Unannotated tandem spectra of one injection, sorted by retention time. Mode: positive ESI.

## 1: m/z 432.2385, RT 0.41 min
160.0684 [6]
171.0353 [5]
178.0763 [9]
188.0612 [11]
189.0518 [6]
206.0688 [16]
207.0543 [10]
224.0804 [43]
225.0862 [5]
242.0893 [4]
301.1447 [12]
302.1235 [7]
317.1042 [10]
319.1533 [100]
320.1530 [14]
337.1645 [50]
338.1636 [5]

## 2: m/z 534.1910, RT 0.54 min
120.0806 [15]
166.0817 [5]
178.0552 [5]
188.0685 [7]
196.0607 [11]
204.0325 [21]
222.0426 [53]
223.0443 [8]
240.0541 [100]
241.0607 [6]
351.1035 [8]
369.1126 [98]
370.1154 [27]
371.1238 [4]
373.1097 [6]
387.1222 [64]
388.1295 [9]
391.0953 [13]

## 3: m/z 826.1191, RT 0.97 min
188.0712 [23]
189.0736 [4]
205.0971 [16]
622.0303 [100]
623.0336 [15]

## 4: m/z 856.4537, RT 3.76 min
115.0865 [14]
183.1491 [12]
209.0928 [14]
213.1234 [97]
214.1264 [13]
226.1185 [49]
323.1722 [20]
406.2061 [26]
408.2623 [19]
423.2607 [19]
434.2035 [100]
435.2064 [26]
436.2562 [32]
437.2556 [6]
531.2551 [35]
532.2568 [13]
616.3432 [33]
617.3521 [11]
644.3393 [74]
645.3469 [26]
646.3483 [9]
856.4557 [7]

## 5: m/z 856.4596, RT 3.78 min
115.0879 [9]
183.1482 [9]
209.0848 [7]
213.1232 [100]
214.1265 [12]
226.1184 [33]
323.1725 [14]
406.2103 [21]
408.2591 [17]
423.2570 [12]
434.2039 [75]
435.2033 [18]
436.2535 [22]
437.2609 [9]
531.2558 [31]
532.2619 [10]
599.3201 [6]
616.3454 [20]
617.3448 [8]
644.3409 [68]
645.3440 [22]
856.4650 [6]

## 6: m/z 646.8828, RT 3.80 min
147.0764 [19]
173.1296 [12]
201.1248 [10]
226.1540 [13]
227.1008 [6]
244.1286 [100]
245.1324 [15]
634.4301 [9]

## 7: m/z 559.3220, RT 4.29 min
72.0819 [9]
86.0970 [39]
185.1650 [100]
186.1668 [14]
200.1395 [14]
211.1102 [8]
213.1597 [32]
214.1631 [8]
216.0984 [16]
226.0823 [14]
228.1329 [21]
244.0907 [39]
253.1623 [9]
305.1579 [12]
322.1852 [14]
357.1720 [8]
358.1351 [17]
435.2676 [24]
436.2735 [8]
454.1929 [8]
471.2265 [16]
548.3586 [14]

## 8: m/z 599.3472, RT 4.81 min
119.0820 [13]
120.0800 [16]
169.1330 [27]
195.0780 [9]
195.1141 [10]
197.1286 [31]
217.1298 [21]
218.1343 [10]
230.1128 [53]
245.1297 [27]
279.1685 [19]
280.1694 [11]
296.1955 [34]
298.1753 [20]
331.1602 [21]
342.1827 [15]
376.2239 [35]
395.2675 [17]
397.2437 [12]
473.2753 [100]
474.2773 [48]
527.2877 [9]

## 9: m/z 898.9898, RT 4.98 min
197.1304 [19]
227.1022 [44]
230.1147 [36]
263.1409 [23]
296.1955 [44]
331.1609 [42]
340.1856 [26]
342.1791 [16]
395.2646 [30]
397.2445 [22]
455.2693 [31]
489.2383 [79]
496.3107 [25]
583.3255 [70]
584.3226 [13]
608.3373 [21]
626.3536 [51]
707.4122 [38]
708.4047 [22]
725.4211 [100]
726.4227 [39]
809.4243 [24]

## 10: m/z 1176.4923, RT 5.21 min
231.1699 [29]
323.1709 [25]
360.1678 [28]
395.2282 [24]
397.1659 [34]
408.6947 [37]
441.3079 [31]
465.2373 [30]
533.3083 [54]
662.3482 [28]
719.3303 [58]
727.8668 [34]
728.3677 [24]
730.9542 [47]
731.4546 [34]
801.4005 [39]
801.9036 [31]
929.4671 [100]
930.4702 [48]
1094.6720 [26]
1151.6924 [50]
1152.6975 [32]

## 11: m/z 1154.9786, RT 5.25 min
143.1181 [34]
421.1731 [52]
441.3095 [92]
519.2643 [44]
604.3170 [100]
604.8152 [51]
677.8494 [93]
678.3497 [62]
730.9561 [79]
731.4529 [60]
734.3916 [84]
734.8932 [79]
790.9342 [71]
791.4340 [63]
872.4697 [35]
936.9952 [36]
1001.0147 [94]
1001.5206 [90]
1002.0159 [61]
1094.6681 [43]
1151.6880 [86]
1152.6978 [50]

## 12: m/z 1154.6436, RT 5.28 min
143.1173 [34]
231.1691 [34]
421.1740 [40]
441.3062 [82]
519.2616 [50]
568.7970 [35]
604.3148 [100]
604.8181 [66]
677.8491 [89]
678.3531 [66]
730.9532 [72]
731.4558 [53]
734.3944 [97]
734.8924 [68]
735.3950 [37]
790.9344 [67]
791.4355 [48]
1001.0193 [69]
1001.5176 [75]
1002.0170 [46]
1151.6956 [73]
1152.7034 [47]

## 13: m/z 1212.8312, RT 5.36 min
183.1491 [50]
197.1283 [43]
231.1683 [44]
296.1620 [41]
395.2258 [38]
441.3087 [42]
453.2055 [50]
466.2125 [50]
501.7340 [50]
533.3100 [100]
558.2787 [69]
583.2454 [38]
730.9558 [72]
731.4518 [70]
731.9546 [40]
905.4123 [48]
1094.6750 [38]
1115.5499 [72]
1116.5544 [48]
1141.5645 [50]
1151.6953 [95]
1152.6993 [49]

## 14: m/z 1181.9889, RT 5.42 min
169.1351 [43]
183.1484 [36]
231.1700 [48]
296.1588 [37]
323.1712 [46]
360.1712 [40]
395.2296 [41]
397.1657 [46]
408.6954 [51]
441.3069 [35]
526.2684 [36]
533.3088 [75]
662.3450 [37]
719.3321 [52]
730.9524 [51]
731.4536 [60]
731.9618 [35]
801.4023 [41]
929.4658 [100]
930.4603 [46]
1151.6930 [60]
1152.6973 [48]

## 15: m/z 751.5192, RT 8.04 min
750.4857 [4]
751.5185 [100]

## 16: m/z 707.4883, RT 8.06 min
706.4788 [3]
707.4931 [100]

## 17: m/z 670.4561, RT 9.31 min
668.4146 [6]
670.4526 [100]

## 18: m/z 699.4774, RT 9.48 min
117.0905 [5]
699.4764 [100]

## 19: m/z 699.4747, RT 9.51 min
447.2930 [5]
699.4775 [100]

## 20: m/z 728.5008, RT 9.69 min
117.0920 [4]
728.4966 [100]

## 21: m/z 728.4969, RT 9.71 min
389.2484 [4]
728.4991 [100]

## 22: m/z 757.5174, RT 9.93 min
184.0768 [3]
563.3745 [2]
621.4182 [3]
755.4535 [4]
757.5169 [100]

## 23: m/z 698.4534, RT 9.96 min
417.2435 [6]
675.4337 [10]
698.4517 [100]

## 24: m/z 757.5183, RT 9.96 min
184.0734 [7]
755.4630 [6]
757.5204 [100]

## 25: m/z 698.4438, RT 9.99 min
675.4492 [9]
675.9347 [7]
698.4490 [100]

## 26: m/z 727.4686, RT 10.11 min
475.2944 [6]
533.3251 [5]
704.4641 [5]
704.9694 [6]
727.4702 [100]

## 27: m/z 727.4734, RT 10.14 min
533.3221 [4]
704.4739 [4]
727.4718 [100]

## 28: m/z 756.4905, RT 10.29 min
184.0726 [3]
184.8880 [4]
200.1232 [3]
203.1281 [3]
649.4232 [2]
733.4993 [4]
733.9926 [5]
756.4914 [100]

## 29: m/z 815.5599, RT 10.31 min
117.0890 [1]
157.1045 [2]
175.1309 [2]
184.0743 [2]
389.2501 [2]
447.2906 [3]
505.3148 [1]
563.3836 [1]
621.4250 [2]
679.4535 [2]
795.5415 [2]
815.5599 [100]

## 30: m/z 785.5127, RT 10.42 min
87.0442 [6]
184.0698 [3]
190.8962 [3]
200.1183 [3]
359.2087 [3]
533.3309 [3]
649.4153 [3]
707.4562 [3]
762.5314 [3]
763.0155 [4]
785.5127 [100]

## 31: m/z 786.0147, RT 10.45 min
87.0460 [3]
184.0751 [3]
284.8173 [3]
475.2839 [4]
533.3267 [4]
591.3649 [4]
650.4285 [3]
762.5209 [5]
762.9989 [4]
786.0170 [100]

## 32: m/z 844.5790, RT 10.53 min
117.0937 [2]
157.1239 [2]
215.1478 [2]
447.3025 [1]
505.3403 [3]
563.3743 [1]
564.3717 [1]
621.4164 [3]
675.5363 [2]
679.4530 [2]
844.5801 [100]

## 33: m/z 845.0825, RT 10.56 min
117.0914 [2]
175.1310 [2]
389.2590 [3]
447.2885 [2]
505.3269 [2]
563.3697 [2]
621.4142 [2]
675.5530 [2]
796.5560 [2]
843.5654 [6]
845.0830 [100]

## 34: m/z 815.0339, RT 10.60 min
177.1175 [3]
475.2845 [5]
533.3289 [6]
650.4136 [4]
791.5410 [4]
815.0381 [100]

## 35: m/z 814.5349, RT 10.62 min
157.1226 [2]
200.1213 [2]
203.1274 [2]
417.2530 [2]
650.4211 [2]
707.4640 [2]
791.5415 [3]
792.0421 [4]
792.5343 [2]
814.5348 [100]

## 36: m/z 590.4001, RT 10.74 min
587.5478 [9]
588.5544 [8]
590.3958 [100]

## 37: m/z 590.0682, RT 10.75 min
587.5598 [11]
588.5428 [8]
590.0649 [100]

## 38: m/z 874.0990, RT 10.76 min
101.0999 [2]
117.0923 [2]
157.1057 [2]
175.1325 [2]
186.1232 [2]
206.1392 [2]
313.1939 [2]
389.2560 [2]
563.3752 [2]
621.4152 [3]
679.4600 [2]
737.5042 [5]
853.5795 [2]
872.5965 [5]
874.1050 [100]

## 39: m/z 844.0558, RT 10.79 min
87.0459 [2]
171.1003 [3]
417.2443 [3]
475.2877 [2]
533.3313 [3]
591.3653 [2]
707.4609 [3]
820.5439 [2]
842.5190 [2]
844.0563 [100]

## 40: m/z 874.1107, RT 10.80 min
117.0881 [4]
186.1232 [6]
505.3215 [4]
563.3839 [3]
621.4053 [3]
737.5124 [3]
795.5463 [2]
872.5895 [6]
874.1034 [100]

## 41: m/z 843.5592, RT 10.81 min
200.1204 [3]
417.2447 [5]
475.2768 [3]
707.4600 [4]
708.4556 [4]
824.5334 [3]
841.5818 [3]
843.5568 [100]

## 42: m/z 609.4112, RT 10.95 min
310.3069 [3]
607.5292 [4]
609.4126 [100]

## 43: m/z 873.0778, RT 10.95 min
81.0315 [2]
87.0433 [4]
157.1221 [2]
200.1250 [3]
316.2025 [2]
417.2471 [3]
475.2921 [3]
533.3246 [3]
591.3828 [2]
649.4185 [4]
707.4533 [3]
708.4583 [2]
765.5054 [2]
849.5750 [3]
870.0876 [2]
873.0778 [100]

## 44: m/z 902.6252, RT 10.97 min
115.0745 [2]
117.0926 [2]
233.1760 [2]
447.2918 [3]
505.3294 [2]
563.3740 [4]
621.4143 [3]
679.4589 [3]
737.5094 [3]
738.4944 [2]
795.5370 [2]
873.0888 [2]
900.6438 [3]
902.6254 [100]

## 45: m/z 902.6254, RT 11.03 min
389.2540 [5]
447.2892 [5]
902.6180 [100]

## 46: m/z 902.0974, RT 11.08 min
99.0804 [3]
157.1186 [3]
229.1423 [2]
417.2491 [2]
475.2641 [2]
591.3589 [3]
649.3978 [2]
707.4608 [2]
824.5483 [2]
899.6191 [2]
902.1000 [100]

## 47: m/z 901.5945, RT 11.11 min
117.0899 [3]
157.1203 [1]
200.1229 [2]
229.1426 [3]
359.2060 [2]
417.2502 [3]
475.2910 [4]
533.3285 [2]
591.3627 [5]
649.4142 [4]
707.4595 [4]
765.5005 [2]
823.5475 [3]
878.5922 [2]
879.0853 [2]
881.5815 [2]
899.1163 [3]
899.6265 [2]
901.5972 [100]

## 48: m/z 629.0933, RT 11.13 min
389.2497 [4]
629.0923 [100]

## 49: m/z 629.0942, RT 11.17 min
389.2617 [2]
409.2658 [2]
629.0945 [100]

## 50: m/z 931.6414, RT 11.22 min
99.0814 [4]
190.9003 [3]
200.1220 [3]
505.3396 [3]
621.4330 [3]
679.4600 [3]
680.4572 [3]
795.5456 [3]
929.1525 [3]
931.6424 [100]

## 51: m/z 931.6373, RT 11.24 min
215.1511 [2]
389.2563 [3]
417.2479 [2]
533.3291 [2]
534.3337 [2]
591.3705 [3]
649.4181 [2]
679.4684 [3]
707.4554 [2]
737.5096 [3]
844.0604 [2]
929.1408 [2]
931.6344 [100]

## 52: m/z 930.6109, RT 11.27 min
87.0446 [3]
99.0813 [3]
115.0730 [2]
177.1162 [2]
200.1202 [4]
475.2899 [6]
533.3276 [3]
563.3834 [2]
621.4197 [2]
707.4578 [3]
708.4590 [2]
765.5033 [3]
823.5363 [2]
928.1350 [3]
928.6429 [2]
930.6179 [100]

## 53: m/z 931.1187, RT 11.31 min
200.1216 [4]
203.1226 [2]
417.2441 [3]
475.2805 [2]
533.3327 [2]
591.3719 [3]
649.4177 [3]
707.4651 [2]
765.4914 [3]
823.5505 [2]
908.1019 [2]
928.6388 [2]
929.1313 [2]
931.1210 [100]

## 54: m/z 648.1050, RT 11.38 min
176.0617 [3]
351.2257 [4]
409.2642 [3]
505.3323 [3]
648.1057 [100]

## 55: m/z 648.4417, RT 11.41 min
117.0905 [3]
389.2468 [3]
467.3116 [2]
525.8582 [2]
621.4304 [2]
648.4399 [100]

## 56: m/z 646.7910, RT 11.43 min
176.0657 [64]
447.2936 [100]
467.3104 [63]
505.3366 [90]
525.3590 [79]
632.0862 [95]
632.4198 [55]

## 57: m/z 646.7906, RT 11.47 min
87.0464 [43]
117.0915 [55]
176.0626 [53]
359.2014 [48]
389.2476 [94]
409.2668 [75]
438.2874 [50]
447.2838 [68]
467.3089 [45]
505.3298 [57]
563.3780 [56]
621.4204 [64]
632.0833 [70]
632.4256 [100]
632.7493 [54]

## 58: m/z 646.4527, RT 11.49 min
136.0459 [42]
186.1202 [40]
417.2483 [63]
423.2627 [42]
447.2900 [40]
467.2952 [42]
510.8279 [43]
632.0861 [100]
632.4166 [60]
632.7621 [79]

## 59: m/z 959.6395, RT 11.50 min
115.0735 [3]
157.1222 [3]
475.2813 [3]
505.3396 [3]
533.3321 [4]
591.3652 [3]
649.4094 [3]
708.4544 [4]
957.1547 [3]
959.6364 [100]

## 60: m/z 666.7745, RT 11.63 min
176.0668 [10]
621.4071 [8]
651.4536 [9]
651.7641 [10]
666.7713 [100]

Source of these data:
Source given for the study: food metagenome
Instrument: maXis
Study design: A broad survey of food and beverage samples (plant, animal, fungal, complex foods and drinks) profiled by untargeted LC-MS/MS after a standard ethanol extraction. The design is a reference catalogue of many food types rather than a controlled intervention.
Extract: ethanol-water (19:1)
Setting: solid material, frozen
Material: Cheese_sheep_hard
Method: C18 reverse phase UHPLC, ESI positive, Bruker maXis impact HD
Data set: GFOP - Food - Beverage - Data set 1
